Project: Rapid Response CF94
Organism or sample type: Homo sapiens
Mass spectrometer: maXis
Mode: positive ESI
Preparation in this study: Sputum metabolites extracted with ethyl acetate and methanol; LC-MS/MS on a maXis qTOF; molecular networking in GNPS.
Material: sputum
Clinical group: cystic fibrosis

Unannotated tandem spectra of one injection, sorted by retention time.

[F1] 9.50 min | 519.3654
519.3647 (rel. 999)  407.2373 (rel. 262)  517.4255 (rel. 151)  191.1148 (rel. 149)  155.0692 (rel. 145)  332.3819 (rel. 139)  111.0720 (rel. 137)  289.2478 (rel. 135)  283.2784 (rel. 131)  263.1317 (rel. 129)  261.1781 (rel. 125)  225.1571 (rel. 123)  334.9526 (rel. 121)  151.1252 (rel. 117)

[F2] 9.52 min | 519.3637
519.3642 (rel. 999)  407.2459 (rel. 271)  241.0974 (rel. 107)  473.4002 (rel. 93)  335.2254 (rel. 92)  503.4472 (rel. 92)  100.0783 (rel. 90)  255.1228 (rel. 90)  137.0569 (rel. 89)  174.1084 (rel. 88)  239.1292 (rel. 86)  251.0940 (rel. 86)  179.0688 (rel. 85)  237.1122 (rel. 85)

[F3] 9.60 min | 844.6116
184.0714 (rel. 999)  185.0685 (rel. 196)  520.5151 (rel. 176)  502.4953 (rel. 144)  124.9990 (rel. 124)  317.1123 (rel. 121)  480.5048 (rel. 120)  264.2617 (rel. 115)  275.1672 (rel. 113)  279.0896 (rel. 110)  145.1522 (rel. 107)  345.1348 (rel. 103)  165.1288 (rel. 102)  123.1172 (rel. 99)

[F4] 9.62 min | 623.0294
623.0368 (rel. 999)  385.7242 (rel. 366)  545.4688 (rel. 328)  154.9413 (rel. 309)  233.2336 (rel. 305)  479.6858 (rel. 305)  348.2512 (rel. 295)  231.1769 (rel. 290)  321.2318 (rel. 281)  308.2830 (rel. 276)  451.0661 (rel. 271)  521.5679 (rel. 271)  237.2211 (rel. 266)  140.1127 (rel. 262)

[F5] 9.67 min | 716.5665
184.0726 (rel. 999)  264.2664 (rel. 726)  518.4896 (rel. 442)  536.5047 (rel. 321)  519.4977 (rel. 313)  537.5104 (rel. 220)  282.2766 (rel. 211)  698.5677 (rel. 185)  252.2660 (rel. 152)  339.2828 (rel. 147)  133.0869 (rel. 127)  109.0663 (rel. 121)  247.2393 (rel. 120)  264.3128 (rel. 120)

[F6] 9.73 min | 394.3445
394.3456 (rel. 999)  134.0958 (rel. 115)  184.0712 (rel. 44)  273.0053 (rel. 31)  349.2536 (rel. 26)  97.0847 (rel. 24)  278.7798 (rel. 24)  323.3159 (rel. 23)  141.1240 (rel. 22)  124.0830 (rel. 22)  359.9323 (rel. 22)  376.2923 (rel. 22)  223.0889 (rel. 22)  323.2571 (rel. 22)

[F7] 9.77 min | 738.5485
738.5511 (rel. 999)  184.0695 (rel. 151)  283.1147 (rel. 148)  361.2802 (rel. 139)  347.8067 (rel. 113)  293.1601 (rel. 110)  551.5120 (rel. 97)  314.2768 (rel. 95)  262.2395 (rel. 93)  155.1048 (rel. 92)  212.2075 (rel. 92)  396.2028 (rel. 92)  270.0904 (rel. 88)  288.2787 (rel. 86)

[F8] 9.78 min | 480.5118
480.5134 (rel. 999)  256.2595 (rel. 41)  284.3003 (rel. 30)  434.4305 (rel. 25)  122.0940 (rel. 23)  203.1816 (rel. 22)  250.0591 (rel. 22)  109.0290 (rel. 22)  225.2169 (rel. 22)  95.0859 (rel. 21)  242.2800 (rel. 21)  227.0852 (rel. 20)  237.1081 (rel. 20)  70.0460 (rel. 19)

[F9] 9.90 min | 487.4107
447.3424 (rel. 999)  448.3487 (rel. 668)  487.4103 (rel. 488)  97.0729 (rel. 139)  95.0896 (rel. 124)  107.0867 (rel. 109)  180.0090 (rel. 108)  255.1419 (rel. 104)  444.4038 (rel. 104)  155.1145 (rel. 101)  148.9752 (rel. 93)  449.3116 (rel. 93)  155.0650 (rel. 90)  187.0966 (rel. 90)

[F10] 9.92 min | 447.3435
447.3424 (rel. 999)  321.1986 (rel. 110)  445.3996 (rel. 96)  253.1900 (rel. 63)  128.9657 (rel. 61)  173.1316 (rel. 60)  152.1189 (rel. 57)  437.3589 (rel. 56)  438.6943 (rel. 55)  347.2247 (rel. 54)  325.2597 (rel. 53)  151.0935 (rel. 51)  345.1499 (rel. 49)  413.3339 (rel. 47)

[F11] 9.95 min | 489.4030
447.3454 (rel. 999)  448.3456 (rel. 526)  487.4102 (rel. 294)  167.0674 (rel. 202)  189.1268 (rel. 198)  175.0777 (rel. 152)  321.1988 (rel. 133)  124.0875 (rel. 131)  144.0791 (rel. 123)  179.0743 (rel. 123)  301.2563 (rel. 123)  381.2248 (rel. 123)  211.0912 (rel. 121)  305.2370 (rel. 121)

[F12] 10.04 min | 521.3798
327.2478 (rel. 999)  355.2814 (rel. 827)  521.3801 (rel. 783)  282.3159 (rel. 631)  405.2927 (rel. 623)  377.2528 (rel. 547)  383.3116 (rel. 444)  155.1421 (rel. 412)  519.3488 (rel. 412)  254.2862 (rel. 372)  384.3132 (rel. 348)  127.1172 (rel. 308)  406.2946 (rel. 308)  311.1858 (rel. 288)

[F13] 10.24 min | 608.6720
282.3108 (rel. 999)  520.5745 (rel. 277)  283.3220 (rel. 188)  521.5854 (rel. 165)  479.9247 (rel. 140)  605.4497 (rel. 130)  133.1018 (rel. 125)  492.5428 (rel. 125)  534.6865 (rel. 121)  495.4859 (rel. 112)  268.3005 (rel. 107)  250.2880 (rel. 106)  310.3522 (rel. 106)  397.1718 (rel. 101)

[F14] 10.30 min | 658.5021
225.0752 (rel. 999)  658.4998 (rel. 778)  226.0745 (rel. 282)  337.2000 (rel. 195)  207.0658 (rel. 184)  549.3468 (rel. 163)  243.0811 (rel. 138)  179.1168 (rel. 104)  643.5897 (rel. 100)  313.2731 (rel. 97)  102.9157 (rel. 93)  276.2401 (rel. 93)  107.0867 (rel. 84)  227.0815 (rel. 83)

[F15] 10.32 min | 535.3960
262.2509 (rel. 999)  280.2617 (rel. 173)  250.2518 (rel. 168)  263.2551 (rel. 146)  425.3604 (rel. 102)  535.3925 (rel. 96)  397.3354 (rel. 94)  256.2631 (rel. 84)  282.3130 (rel. 76)  271.1884 (rel. 67)  307.1714 (rel. 67)  533.4331 (rel. 62)  532.5445 (rel. 62)  251.2520 (rel. 60)

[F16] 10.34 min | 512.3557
469.3762 (rel. 999)  139.1360 (rel. 971)  226.2496 (rel. 626)  287.1741 (rel. 548)  311.2919 (rel. 548)  510.5608 (rel. 423)  410.3933 (rel. 358)  243.0658 (rel. 345)  267.1220 (rel. 320)  470.3819 (rel. 274)  288.1790 (rel. 266)  196.1151 (rel. 228)  510.5138 (rel. 221)  140.1461 (rel. 215)

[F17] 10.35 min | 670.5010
670.5001 (rel. 999)  558.3723 (rel. 240)  535.3973 (rel. 193)  629.3680 (rel. 176)  559.3737 (rel. 135)  281.1609 (rel. 128)  533.4190 (rel. 127)  205.0071 (rel. 121)  667.5076 (rel. 120)  124.0929 (rel. 111)  243.1558 (rel. 110)  289.1393 (rel. 110)  667.5798 (rel. 108)  115.1114 (rel. 106)

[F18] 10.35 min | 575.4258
575.4266 (rel. 999)  463.3029 (rel. 253)  573.4080 (rel. 94)  464.3023 (rel. 82)  182.0548 (rel. 71)  299.1275 (rel. 50)  132.1017 (rel. 48)  200.0624 (rel. 43)  109.1089 (rel. 42)  127.1168 (rel. 42)  351.1732 (rel. 41)  109.0649 (rel. 39)  317.1795 (rel. 39)  573.4760 (rel. 39)

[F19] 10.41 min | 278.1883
234.1262 (rel. 999)  278.1844 (rel. 382)  170.0954 (rel. 289)  235.1277 (rel. 263)  149.0223 (rel. 210)  205.0986 (rel. 198)  105.0717 (rel. 175)  206.1005 (rel. 161)  249.1492 (rel. 156)  186.1281 (rel. 149)  248.1381 (rel. 145)  109.1036 (rel. 138)  251.1539 (rel. 124)  172.1089 (rel. 117)

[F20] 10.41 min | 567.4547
181.0476 (rel. 999)  311.2935 (rel. 448)  567.4564 (rel. 399)  124.0881 (rel. 339)  199.0589 (rel. 265)  409.3675 (rel. 265)  408.3633 (rel. 239)  510.5603 (rel. 223)  137.0597 (rel. 216)  109.0674 (rel. 176)  350.3742 (rel. 157)  351.3795 (rel. 153)  312.3001 (rel. 143)  132.1020 (rel. 139)

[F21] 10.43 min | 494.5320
494.5339 (rel. 999)  254.2869 (rel. 238)  139.0209 (rel. 145)  440.2610 (rel. 130)  123.1195 (rel. 126)  256.2636 (rel. 126)  127.0878 (rel. 116)  242.2841 (rel. 116)  125.0102 (rel. 108)  270.3091 (rel. 108)  465.2468 (rel. 108)  144.1793 (rel. 106)  469.4236 (rel. 106)  228.2337 (rel. 103)

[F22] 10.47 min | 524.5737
282.3126 (rel. 999)  254.2833 (rel. 836)  465.2386 (rel. 276)  522.5930 (rel. 258)  255.2850 (rel. 221)  464.5132 (rel. 219)  489.4643 (rel. 191)  280.1092 (rel. 166)  268.2963 (rel. 163)  281.7451 (rel. 161)  337.1736 (rel. 161)  522.5258 (rel. 157)  226.2649 (rel. 154)  465.5173 (rel. 152)

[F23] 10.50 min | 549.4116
549.4104 (rel. 999)  355.2846 (rel. 579)  299.2224 (rel. 332)  433.3344 (rel. 297)  383.3169 (rel. 282)  411.3502 (rel. 249)  327.2530 (rel. 247)  351.0580 (rel. 206)  127.1148 (rel. 204)  381.1785 (rel. 197)  547.4856 (rel. 185)  328.2531 (rel. 183)  546.5473 (rel. 183)  111.1206 (rel. 171)

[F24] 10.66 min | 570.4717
271.1887 (rel. 999)  311.2923 (rel. 868)  272.1938 (rel. 280)  465.3951 (rel. 279)  409.3334 (rel. 268)  127.1101 (rel. 234)  122.0812 (rel. 191)  312.2986 (rel. 163)  410.3297 (rel. 159)  466.3966 (rel. 157)  327.2558 (rel. 128)  155.1418 (rel. 120)  313.3038 (rel. 117)  107.0851 (rel. 106)

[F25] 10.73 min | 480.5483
480.5508 (rel. 999)  350.3725 (rel. 329)  250.1503 (rel. 113)  201.0368 (rel. 112)  109.1037 (rel. 110)  98.1000 (rel. 105)  307.0841 (rel. 104)  123.0778 (rel. 101)  287.1741 (rel. 101)  227.1032 (rel. 99)  147.1228 (rel. 97)  295.1501 (rel. 96)  296.1037 (rel. 96)  419.2311 (rel. 94)

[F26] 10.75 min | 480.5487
480.5488 (rel. 999)  95.0870 (rel. 166)  465.4640 (rel. 161)  350.3782 (rel. 155)  187.1127 (rel. 118)  343.2148 (rel. 112)  281.0941 (rel. 110)  208.0234 (rel. 105)  321.1601 (rel. 99)  271.1164 (rel. 97)  195.0530 (rel. 95)  380.7700 (rel. 95)  149.1279 (rel. 94)  172.0971 (rel. 94)

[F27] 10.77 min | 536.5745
536.5724 (rel. 999)  254.2796 (rel. 621)  282.3147 (rel. 328)  492.5569 (rel. 324)  264.2686 (rel. 284)  282.2803 (rel. 191)  494.5259 (rel. 167)  307.2330 (rel. 163)  177.1137 (rel. 154)  263.0893 (rel. 145)  270.3172 (rel. 143)  291.1097 (rel. 139)  232.1175 (rel. 135)  296.1371 (rel. 135)

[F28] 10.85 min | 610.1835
282.3141 (rel. 999)  355.0684 (rel. 771)  283.3177 (rel. 568)  285.0091 (rel. 508)  221.0839 (rel. 495)  520.5765 (rel. 340)  149.0439 (rel. 316)  357.0689 (rel. 298)  254.2760 (rel. 267)  239.0921 (rel. 258)  356.0719 (rel. 254)  418.9940 (rel. 238)  608.6730 (rel. 235)  299.0625 (rel. 227)

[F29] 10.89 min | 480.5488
480.5491 (rel. 999)  123.1152 (rel. 37)  164.1165 (rel. 35)  293.2509 (rel. 33)  151.0764 (rel. 32)  125.1325 (rel. 32)  135.0030 (rel. 32)  125.0192 (rel. 30)  124.0879 (rel. 30)  166.1036 (rel. 30)  217.1966 (rel. 30)  209.1492 (rel. 29)  235.0880 (rel. 28)  256.3012 (rel. 28)

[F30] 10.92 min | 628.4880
560.5008 (rel. 999)  561.5050 (rel. 367)  562.5013 (rel. 127)  359.0320 (rel. 68)  299.0629 (rel. 67)  561.4467 (rel. 66)  137.0547 (rel. 65)  355.0703 (rel. 65)  561.5991 (rel. 62)  427.3530 (rel. 61)  479.7867 (rel. 60)  452.3976 (rel. 59)  143.1027 (rel. 58)  209.1178 (rel. 58)

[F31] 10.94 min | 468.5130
466.5342 (rel. 999)  468.5147 (rel. 501)  244.2583 (rel. 249)  258.2721 (rel. 163)  240.2664 (rel. 130)  226.2527 (rel. 117)  214.2515 (rel. 98)  227.2559 (rel. 91)  243.2816 (rel. 73)  269.3069 (rel. 65)  139.0702 (rel. 63)  97.1122 (rel. 60)  254.2796 (rel. 57)  282.3092 (rel. 57)

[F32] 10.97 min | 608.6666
282.3129 (rel. 999)  283.3125 (rel. 256)  268.2986 (rel. 244)  520.5740 (rel. 207)  538.5872 (rel. 206)  608.6726 (rel. 180)  283.2583 (rel. 171)  239.1493 (rel. 164)  284.3188 (rel. 119)  280.3022 (rel. 116)  132.1064 (rel. 111)  328.3510 (rel. 111)  179.1354 (rel. 109)  289.0518 (rel. 109)

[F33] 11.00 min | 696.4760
560.5023 (rel. 999)  561.5038 (rel. 283)  283.2629 (rel. 165)  560.5847 (rel. 131)  577.5179 (rel. 124)  663.4468 (rel. 116)  409.3463 (rel. 112)  253.0703 (rel. 106)  315.2249 (rel. 106)  177.1111 (rel. 96)  554.3250 (rel. 93)  152.1482 (rel. 92)  241.1004 (rel. 92)  559.4614 (rel. 90)

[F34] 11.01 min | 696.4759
560.5017 (rel. 999)  561.5040 (rel. 400)  607.3886 (rel. 117)  562.5049 (rel. 114)  283.2586 (rel. 101)  609.3926 (rel. 95)  663.4456 (rel. 94)  181.1175 (rel. 78)  664.4479 (rel. 78)  209.0830 (rel. 70)  265.2705 (rel. 70)  161.0220 (rel. 69)  255.2265 (rel. 68)  316.8578 (rel. 66)

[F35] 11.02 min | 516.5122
264.2668 (rel. 999)  282.2834 (rel. 322)  95.0851 (rel. 182)  252.2668 (rel. 144)  459.3403 (rel. 123)  112.0843 (rel. 119)  330.2761 (rel. 113)  121.0573 (rel. 111)  389.1596 (rel. 109)  132.0698 (rel. 101)  177.1192 (rel. 99)  293.1656 (rel. 99)  137.0592 (rel. 97)  231.2072 (rel. 97)

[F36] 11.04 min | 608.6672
282.3142 (rel. 999)  283.3154 (rel. 291)  520.5803 (rel. 288)  240.1489 (rel. 194)  239.1462 (rel. 188)  270.3191 (rel. 160)  296.3270 (rel. 146)  268.2978 (rel. 133)  521.5934 (rel. 125)  352.3067 (rel. 120)  233.1033 (rel. 112)  209.8801 (rel. 111)  538.5872 (rel. 111)  240.2620 (rel. 107)

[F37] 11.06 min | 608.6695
282.3126 (rel. 999)  283.3188 (rel. 383)  520.5831 (rel. 280)  608.6708 (rel. 212)  429.4461 (rel. 162)  284.3228 (rel. 129)  240.2769 (rel. 125)  239.1398 (rel. 111)  357.2105 (rel. 109)  240.1475 (rel. 102)  130.1375 (rel. 94)  177.1113 (rel. 94)  133.0868 (rel. 91)  493.1578 (rel. 88)

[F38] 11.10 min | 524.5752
266.2802 (rel. 999)  282.3131 (rel. 966)  254.2810 (rel. 919)  268.2947 (rel. 331)  283.3148 (rel. 308)  255.2833 (rel. 268)  264.2610 (rel. 208)  492.5670 (rel. 174)  505.5165 (rel. 165)  359.2760 (rel. 153)  491.2519 (rel. 149)  504.5445 (rel. 149)  524.5721 (rel. 149)  137.1335 (rel. 141)

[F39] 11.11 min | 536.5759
264.2654 (rel. 999)  536.5757 (rel. 451)  254.2813 (rel. 343)  265.2699 (rel. 300)  282.2776 (rel. 249)  282.3112 (rel. 213)  252.2693 (rel. 197)  494.5314 (rel. 193)  482.5284 (rel. 167)  268.2973 (rel. 132)  495.5299 (rel. 130)  283.0405 (rel. 102)  226.2543 (rel. 93)  272.2959 (rel. 85)

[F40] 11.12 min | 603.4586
603.4575 (rel. 999)  299.2163 (rel. 466)  437.3588 (rel. 322)  459.3424 (rel. 294)  465.3910 (rel. 285)  321.1992 (rel. 281)  193.0040 (rel. 261)  327.2461 (rel. 200)  601.4814 (rel. 183)  399.2103 (rel. 176)  487.3806 (rel. 165)  120.0575 (rel. 161)  331.1755 (rel. 157)  99.0785 (rel. 148)

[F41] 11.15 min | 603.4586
603.4622 (rel. 999)  321.1998 (rel. 283)  299.2202 (rel. 270)  465.3898 (rel. 168)  487.3784 (rel. 158)  459.3441 (rel. 142)  127.1077 (rel. 121)  381.3007 (rel. 118)  437.3647 (rel. 117)  487.4442 (rel. 100)  111.1162 (rel. 98)  455.3950 (rel. 96)  438.3708 (rel. 94)  301.2353 (rel. 93)

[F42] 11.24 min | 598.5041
299.2181 (rel. 999)  493.4230 (rel. 519)  492.5493 (rel. 378)  494.4319 (rel. 344)  155.1401 (rel. 321)  409.3259 (rel. 235)  353.2650 (rel. 218)  107.0880 (rel. 214)  311.2933 (rel. 172)  578.6070 (rel. 172)  99.0845 (rel. 150)  96.0883 (rel. 146)  311.1897 (rel. 138)  151.0663 (rel. 131)

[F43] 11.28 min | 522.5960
522.5960 (rel. 999)  282.3132 (rel. 310)  254.2817 (rel. 278)  226.2519 (rel. 100)  284.2948 (rel. 99)  221.1158 (rel. 96)  198.2174 (rel. 91)  255.2839 (rel. 84)  492.5468 (rel. 74)  478.5411 (rel. 68)  485.4492 (rel. 58)  108.1010 (rel. 56)  283.1141 (rel. 56)  49.0293 (rel. 55)

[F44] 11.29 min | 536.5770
536.5737 (rel. 999)  254.2815 (rel. 643)  282.3117 (rel. 234)  268.2952 (rel. 225)  255.2909 (rel. 206)  492.5509 (rel. 203)  482.5271 (rel. 167)  496.5486 (rel. 133)  168.9978 (rel. 126)  253.1358 (rel. 124)  169.1658 (rel. 118)  478.5290 (rel. 118)  123.1238 (rel. 116)  266.2810 (rel. 116)

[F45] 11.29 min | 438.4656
438.4663 (rel. 999)  124.0873 (rel. 165)  428.4128 (rel. 155)  229.1201 (rel. 141)  291.1505 (rel. 137)  192.0693 (rel. 131)  255.0655 (rel. 127)  135.0028 (rel. 123)  237.0771 (rel. 123)  124.0496 (rel. 121)  190.0855 (rel. 119)  166.1264 (rel. 117)  391.2538 (rel. 113)  167.8396 (rel. 111)

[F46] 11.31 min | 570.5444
311.2916 (rel. 999)  312.2951 (rel. 214)  283.2595 (rel. 168)  467.4003 (rel. 127)  209.0806 (rel. 83)  288.0988 (rel. 80)  205.1519 (rel. 72)  570.5416 (rel. 72)  283.3141 (rel. 69)  122.0791 (rel. 65)  135.0372 (rel. 65)  254.2784 (rel. 65)  149.0549 (rel. 63)  240.2642 (rel. 63)

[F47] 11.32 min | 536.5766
536.5751 (rel. 999)  254.2795 (rel. 765)  284.2931 (rel. 406)  492.5410 (rel. 404)  282.3117 (rel. 401)  522.5232 (rel. 387)  482.5239 (rel. 385)  483.5201 (rel. 320)  266.2808 (rel. 318)  268.2988 (rel. 239)  520.4959 (rel. 234)  125.1388 (rel. 194)  144.9413 (rel. 182)  100.1179 (rel. 172)

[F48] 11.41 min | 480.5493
480.5496 (rel. 999)  255.2847 (rel. 234)  123.0379 (rel. 163)  464.5240 (rel. 160)  395.1426 (rel. 112)  412.4087 (rel. 107)  445.5023 (rel. 107)  242.2804 (rel. 101)  113.0628 (rel. 99)  333.2702 (rel. 96)  330.9555 (rel. 93)  205.0869 (rel. 91)  226.2440 (rel. 91)  124.0409 (rel. 90)

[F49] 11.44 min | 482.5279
480.5486 (rel. 999)  482.5291 (rel. 861)  230.2458 (rel. 288)  254.2893 (rel. 215)  226.2528 (rel. 197)  255.2902 (rel. 177)  350.3728 (rel. 175)  244.0758 (rel. 154)  283.3219 (rel. 154)  464.5164 (rel. 148)  177.1669 (rel. 140)  167.0322 (rel. 132)  343.1181 (rel. 126)  251.1540 (rel. 124)

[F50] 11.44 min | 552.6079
264.2661 (rel. 999)  282.3109 (rel. 849)  254.2829 (rel. 812)  226.2491 (rel. 308)  550.6340 (rel. 294)  282.2816 (rel. 264)  250.2529 (rel. 258)  464.5187 (rel. 251)  268.2669 (rel. 246)  552.6041 (rel. 231)  265.2713 (rel. 230)  268.2918 (rel. 215)  283.3149 (rel. 178)  520.5708 (rel. 166)

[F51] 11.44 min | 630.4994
562.5153 (rel. 999)  144.0839 (rel. 130)  563.5161 (rel. 126)  302.2957 (rel. 123)  177.1484 (rel. 117)  150.0812 (rel. 115)  282.1421 (rel. 115)  154.0569 (rel. 110)  366.7448 (rel. 110)  179.0743 (rel. 108)  257.0729 (rel. 106)  328.2635 (rel. 104)  343.1552 (rel. 102)  585.4898 (rel. 102)

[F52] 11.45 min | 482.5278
482.5269 (rel. 999)  480.5473 (rel. 469)  226.2520 (rel. 279)  464.5140 (rel. 256)  254.2809 (rel. 198)  242.2884 (rel. 127)  258.2755 (rel. 124)  139.0745 (rel. 123)  439.2139 (rel. 113)  230.2544 (rel. 101)  123.0429 (rel. 100)  149.0744 (rel. 100)  178.9276 (rel. 98)  474.0248 (rel. 94)

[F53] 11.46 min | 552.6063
264.2651 (rel. 999)  282.3124 (rel. 669)  254.2808 (rel. 485)  464.5158 (rel. 313)  283.3151 (rel. 242)  282.2761 (rel. 201)  226.2538 (rel. 184)  482.5160 (rel. 176)  520.5881 (rel. 175)  252.2634 (rel. 149)  465.5250 (rel. 137)  240.2654 (rel. 129)  265.2719 (rel. 129)  268.2635 (rel. 107)

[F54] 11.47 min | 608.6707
282.3132 (rel. 999)  283.3160 (rel. 308)  520.5779 (rel. 265)  608.6683 (rel. 160)  521.5858 (rel. 137)  230.2165 (rel. 100)  492.5460 (rel. 85)  482.5296 (rel. 83)  538.5955 (rel. 83)  522.5762 (rel. 80)  270.9789 (rel. 77)  394.3995 (rel. 75)  606.5507 (rel. 75)  359.1740 (rel. 74)

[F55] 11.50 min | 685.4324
239.0910 (rel. 999)  685.4416 (rel. 654)  431.0890 (rel. 488)  430.0844 (rel. 435)  429.0888 (rel. 430)  359.0257 (rel. 424)  361.0171 (rel. 415)  357.0687 (rel. 377)  221.0807 (rel. 362)  341.0124 (rel. 348)  299.0573 (rel. 333)  355.0653 (rel. 312)  360.0278 (rel. 280)  617.5074 (rel. 280)

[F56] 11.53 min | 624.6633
622.0262 (rel. 999)  282.3105 (rel. 714)  254.2787 (rel. 543)  264.2632 (rel. 465)  520.5769 (rel. 348)  198.1234 (rel. 300)  522.5984 (rel. 285)  165.0906 (rel. 279)  268.2951 (rel. 273)  521.5800 (rel. 258)  621.6693 (rel. 255)  624.6584 (rel. 219)  483.5640 (rel. 216)  622.0773 (rel. 216)

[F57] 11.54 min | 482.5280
482.5287 (rel. 999)  254.2816 (rel. 224)  464.5157 (rel. 222)  258.2753 (rel. 105)  480.5475 (rel. 103)  465.5261 (rel. 72)  230.2447 (rel. 64)  226.2501 (rel. 62)  282.3160 (rel. 56)  436.3936 (rel. 56)  255.2872 (rel. 45)  296.3290 (rel. 41)  110.1045 (rel. 39)  294.8049 (rel. 39)

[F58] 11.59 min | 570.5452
311.2933 (rel. 999)  312.2948 (rel. 243)  283.2607 (rel. 148)  242.2456 (rel. 79)  124.0868 (rel. 69)  256.2741 (rel. 56)  570.5469 (rel. 55)  254.2856 (rel. 51)  284.2657 (rel. 50)  388.3407 (rel. 48)  197.0769 (rel. 42)  511.5685 (rel. 41)  198.1023 (rel. 40)  312.0677 (rel. 40)

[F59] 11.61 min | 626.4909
198.1257 (rel. 999)  165.0889 (rel. 526)  199.1296 (rel. 182)  520.5793 (rel. 169)  166.0947 (rel. 133)  282.3132 (rel. 104)  521.5815 (rel. 104)  121.0127 (rel. 100)  623.3754 (rel. 94)  200.1271 (rel. 82)  283.3114 (rel. 77)  254.2834 (rel. 70)  181.1007 (rel. 67)  263.1636 (rel. 67)

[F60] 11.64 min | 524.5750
254.2832 (rel. 999)  522.5970 (rel. 874)  282.3127 (rel. 478)  283.3147 (rel. 315)  255.2837 (rel. 216)  266.2787 (rel. 174)  506.5286 (rel. 146)  436.4786 (rel. 131)  493.5429 (rel. 131)  159.1205 (rel. 127)  125.0900 (rel. 125)  149.0259 (rel. 122)  464.5175 (rel. 119)  522.6667 (rel. 116)

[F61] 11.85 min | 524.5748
254.2806 (rel. 999)  282.3127 (rel. 789)  522.5942 (rel. 391)  283.3140 (rel. 382)  268.2973 (rel. 298)  240.2676 (rel. 253)  255.2816 (rel. 253)  226.2518 (rel. 228)  524.5698 (rel. 195)  492.5462 (rel. 155)  275.1341 (rel. 148)  284.3194 (rel. 148)  436.4868 (rel. 140)  338.3805 (rel. 138)

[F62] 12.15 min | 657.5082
657.5042 (rel. 999)  588.5418 (rel. 542)  655.6387 (rel. 219)  407.3220 (rel. 217)  111.0846 (rel. 172)  654.2113 (rel. 165)  317.2110 (rel. 153)  295.1457 (rel. 148)  356.2899 (rel. 144)  488.3611 (rel. 144)  158.0891 (rel. 141)  193.0123 (rel. 141)  343.2130 (rel. 141)  353.3548 (rel. 139)

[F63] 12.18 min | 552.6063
254.2803 (rel. 999)  282.3134 (rel. 919)  266.2819 (rel. 346)  283.3166 (rel. 344)  255.2840 (rel. 259)  284.2957 (rel. 254)  226.2498 (rel. 232)  508.5443 (rel. 203)  464.5136 (rel. 191)  256.2846 (rel. 182)  506.5605 (rel. 169)  482.5287 (rel. 164)  267.2848 (rel. 157)  490.4859 (rel. 148)

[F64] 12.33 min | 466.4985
466.4947 (rel. 999)  184.1070 (rel. 176)  295.1550 (rel. 148)  187.1510 (rel. 125)  281.1078 (rel. 125)  196.1012 (rel. 121)  228.2305 (rel. 119)  287.1824 (rel. 109)  223.1244 (rel. 105)  255.0466 (rel. 105)  239.0800 (rel. 101)  273.3075 (rel. 101)  420.2525 (rel. 101)  375.3518 (rel. 95)

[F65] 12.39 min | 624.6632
622.0283 (rel. 999)  282.2710 (rel. 535)  282.3155 (rel. 508)  520.5773 (rel. 467)  264.2656 (rel. 425)  493.5439 (rel. 382)  254.2780 (rel. 343)  492.5410 (rel. 280)  522.5812 (rel. 243)  265.2679 (rel. 211)  521.6986 (rel. 197)  286.9563 (rel. 168)  509.5475 (rel. 165)  623.0334 (rel. 165)

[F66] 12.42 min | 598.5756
311.2918 (rel. 999)  312.2931 (rel. 317)  598.5742 (rel. 227)  282.3136 (rel. 197)  492.5499 (rel. 197)  255.2847 (rel. 179)  539.5957 (rel. 139)  104.0743 (rel. 137)  181.0906 (rel. 132)  356.1670 (rel. 126)  283.3216 (rel. 124)  247.1252 (rel. 121)  217.1172 (rel. 114)  124.0873 (rel. 110)

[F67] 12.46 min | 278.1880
234.1253 (rel. 999)  149.0218 (rel. 381)  278.1874 (rel. 274)  186.1255 (rel. 253)  249.1495 (rel. 253)  235.1318 (rel. 243)  144.0794 (rel. 228)  158.0943 (rel. 218)  105.0707 (rel. 214)  207.1160 (rel. 212)  263.1673 (rel. 195)  206.0945 (rel. 193)  106.0832 (rel. 180)  187.1344 (rel. 163)

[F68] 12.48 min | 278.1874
234.1271 (rel. 999)  186.1252 (rel. 334)  249.1473 (rel. 305)  262.1568 (rel. 266)  235.1290 (rel. 255)  121.0318 (rel. 190)  233.1215 (rel. 179)  206.0986 (rel. 175)  121.0672 (rel. 170)  149.0241 (rel. 159)  187.1587 (rel. 159)  134.0804 (rel. 157)  146.1042 (rel. 153)  220.1122 (rel. 148)

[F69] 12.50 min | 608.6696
282.3137 (rel. 999)  283.3189 (rel. 215)  608.6697 (rel. 173)  254.2821 (rel. 165)  520.5817 (rel. 160)  270.3089 (rel. 133)  522.5872 (rel. 126)  520.6965 (rel. 117)  509.5501 (rel. 107)  357.3497 (rel. 106)  482.5387 (rel. 95)  207.1044 (rel. 92)  248.1606 (rel. 92)  492.5513 (rel. 92)

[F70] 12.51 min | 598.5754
311.2913 (rel. 999)  595.6702 (rel. 196)  283.3116 (rel. 186)  492.5417 (rel. 150)  122.1026 (rel. 142)  493.5458 (rel. 133)  313.2994 (rel. 130)  388.3387 (rel. 120)  598.5765 (rel. 120)  397.1919 (rel. 110)  508.5801 (rel. 109)  251.1537 (rel. 107)  476.0790 (rel. 105)  596.6192 (rel. 102)

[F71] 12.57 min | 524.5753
254.2822 (rel. 999)  282.3129 (rel. 887)  226.2496 (rel. 391)  522.5861 (rel. 369)  268.2948 (rel. 340)  464.5197 (rel. 293)  524.5763 (rel. 248)  492.5400 (rel. 197)  493.5443 (rel. 192)  283.3159 (rel. 190)  255.2850 (rel. 188)  165.1159 (rel. 181)  465.5228 (rel. 181)  478.5266 (rel. 174)

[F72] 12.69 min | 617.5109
617.5164 (rel. 999)  355.2833 (rel. 234)  391.2750 (rel. 194)  227.0708 (rel. 192)  615.5510 (rel. 179)  314.2742 (rel. 170)  509.4558 (rel. 166)  579.5285 (rel. 166)  249.1679 (rel. 160)  363.2750 (rel. 160)  269.9147 (rel. 147)  113.0949 (rel. 134)  144.1106 (rel. 134)  339.2888 (rel. 134)

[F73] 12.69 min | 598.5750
311.2937 (rel. 999)  312.2954 (rel. 135)  388.3413 (rel. 108)  492.5531 (rel. 86)  451.2283 (rel. 79)  285.3186 (rel. 67)  540.6080 (rel. 66)  265.2553 (rel. 64)  298.0916 (rel. 64)  464.5199 (rel. 63)  598.5798 (rel. 63)  109.1020 (rel. 62)  120.0669 (rel. 61)  169.0477 (rel. 60)

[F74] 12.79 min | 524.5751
254.2818 (rel. 999)  282.3129 (rel. 799)  522.5980 (rel. 469)  268.2970 (rel. 328)  283.3176 (rel. 255)  226.2487 (rel. 244)  240.2660 (rel. 216)  198.2134 (rel. 195)  255.2889 (rel. 195)  492.5486 (rel. 190)  227.2506 (rel. 174)  242.2872 (rel. 174)  436.5172 (rel. 172)  270.3127 (rel. 155)

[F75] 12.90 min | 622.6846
282.3147 (rel. 999)  254.2807 (rel. 661)  264.2686 (rel. 642)  520.5792 (rel. 359)  283.3157 (rel. 296)  252.2882 (rel. 280)  619.5037 (rel. 271)  522.5986 (rel. 241)  85.0452 (rel. 231)  492.5467 (rel. 204)  455.3058 (rel. 201)  265.2650 (rel. 198)  465.5250 (rel. 195)  293.0224 (rel. 192)

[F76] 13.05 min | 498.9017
226.9480 (rel. 999)  158.9656 (rel. 608)  497.2428 (rel. 249)  286.2035 (rel. 180)  143.1217 (rel. 165)  177.0480 (rel. 142)  268.1144 (rel. 142)  407.2063 (rel. 138)  197.0780 (rel. 133)  269.1374 (rel. 133)  227.9585 (rel. 131)  243.1050 (rel. 131)  311.1870 (rel. 131)  251.0849 (rel. 129)

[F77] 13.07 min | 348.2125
230.1394 (rel. 999)  148.0872 (rel. 521)  248.1498 (rel. 144)  322.1730 (rel. 119)  74.0933 (rel. 117)  174.9014 (rel. 117)  232.1318 (rel. 109)  305.1707 (rel. 107)  136.0789 (rel. 104)  150.0947 (rel. 104)  244.1066 (rel. 103)  192.0997 (rel. 101)  231.1449 (rel. 101)  248.1794 (rel. 100)

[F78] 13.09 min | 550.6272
550.6281 (rel. 999)  124.0852 (rel. 133)  158.9629 (rel. 128)  238.9541 (rel. 110)  434.1016 (rel. 104)  216.9207 (rel. 98)  419.0516 (rel. 98)  267.0444 (rel. 96)  538.7122 (rel. 96)  233.0000 (rel. 95)  133.0906 (rel. 93)  482.5549 (rel. 92)  125.1191 (rel. 90)  353.9126 (rel. 90)

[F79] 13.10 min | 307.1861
207.1205 (rel. 999)  165.1122 (rel. 447)  166.0996 (rel. 163)  124.0866 (rel. 155)  189.1250 (rel. 150)  208.1266 (rel. 149)  162.0882 (rel. 118)  200.0992 (rel. 112)  125.0769 (rel. 107)  122.0720 (rel. 103)  109.1016 (rel. 102)  247.1567 (rel. 102)  92.8872 (rel. 97)  78.8887 (rel. 96)

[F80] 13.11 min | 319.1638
319.1674 (rel. 999)  213.1107 (rel. 348)  237.8343 (rel. 184)  278.1319 (rel. 179)  149.0823 (rel. 157)  256.2581 (rel. 155)  184.9796 (rel. 153)  196.0293 (rel. 153)  248.1111 (rel. 142)  302.1475 (rel. 142)  262.1914 (rel. 138)  202.0924 (rel. 135)  183.0867 (rel. 131)  188.0962 (rel. 131)

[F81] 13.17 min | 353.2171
230.1385 (rel. 999)  148.0865 (rel. 580)  124.0876 (rel. 429)  149.0858 (rel. 205)  190.1034 (rel. 197)  136.0788 (rel. 161)  109.0765 (rel. 153)  254.1345 (rel. 150)  173.0686 (rel. 138)  175.1080 (rel. 138)  231.1266 (rel. 138)  88.9623 (rel. 136)  232.1040 (rel. 132)  172.1024 (rel. 128)

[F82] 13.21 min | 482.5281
482.5298 (rel. 999)  254.2828 (rel. 336)  226.2491 (rel. 175)  235.1709 (rel. 175)  339.2886 (rel. 165)  167.1474 (rel. 159)  156.0812 (rel. 157)  464.5199 (rel. 157)  270.1353 (rel. 133)  364.1866 (rel. 131)  252.1277 (rel. 129)  340.2884 (rel. 127)  109.1017 (rel. 125)  215.0511 (rel. 119)
